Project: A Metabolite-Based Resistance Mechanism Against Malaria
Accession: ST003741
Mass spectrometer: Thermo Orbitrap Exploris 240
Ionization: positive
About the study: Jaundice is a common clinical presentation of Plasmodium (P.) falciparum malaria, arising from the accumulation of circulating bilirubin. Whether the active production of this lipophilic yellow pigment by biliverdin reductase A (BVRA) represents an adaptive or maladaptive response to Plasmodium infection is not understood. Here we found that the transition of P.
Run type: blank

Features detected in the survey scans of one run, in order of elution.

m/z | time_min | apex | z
282.191 | 17.49 | 1.0e4 | -
267.180 | 17.49 | 9.8e3 | -
256.263 | 17.49 | 9.8e3 | -
196.154 | 17.50 | 4.1e4 | -
238.201 | 17.50 | 2.3e4 | -
245.114 | 17.50 | 1.3e4 | -
157.170 | 17.50 | 1.2e4 | -
153.948 | 17.50 | 1.1e4 | -
351.843 | 17.50 | 9.7e3 | -
145.170 | 17.52 | 2.4e4 | -
290.196 | 17.52 | 1.6e4 | -
212.212 | 17.52 | 1.5e4 | -
280.211 | 17.52 | 1.3e4 | -
382.279 | 17.52 | 1.3e4 | -
73.084 | 17.52 | 1.2e4 | -
273.253 | 17.54 | 5.6e4 | 1
114.110 | 17.54 | 2.2e4 | -
354.248 | 17.54 | 1.4e4 | -
169.097 | 17.54 | 1.2e4 | -
308.279 | 17.54 | 1.1e4 | -
302.232 | 17.54 | 9.9e3 | -
127.123 | 17.55 | 1.2e4 | -
296.243 | 17.57 | 2.2e4 | -
307.892 | 17.57 | 1.4e4 | -
231.170 | 17.57 | 1.4e4 | -
258.170 | 17.57 | 9.7e3 | -
143.154 | 17.58 | 5.6e4 | -
233.186 | 17.58 | 2.7e4 | -
185.184 | 17.58 | 1.6e4 | -
217.191 | 17.60 | 4.8e4 | -
416.373 | 17.60 | 4.5e4 | 1
710.517 | 17.60 | 2.2e4 | -
98.096 | 17.60 | 2.1e4 | -
74.105 | 17.60 | 1.5e4 | -
256.227 | 17.60 | 1.3e4 | -
367.268 | 17.60 | 9.7e3 | -
75.093 | 17.61 | 3.4e4 | -
238.165 | 17.61 | 1.0e4 | -
832.239 | 17.63 | 1.6e4 | 1
158.117 | 17.63 | 1.3e4 | -
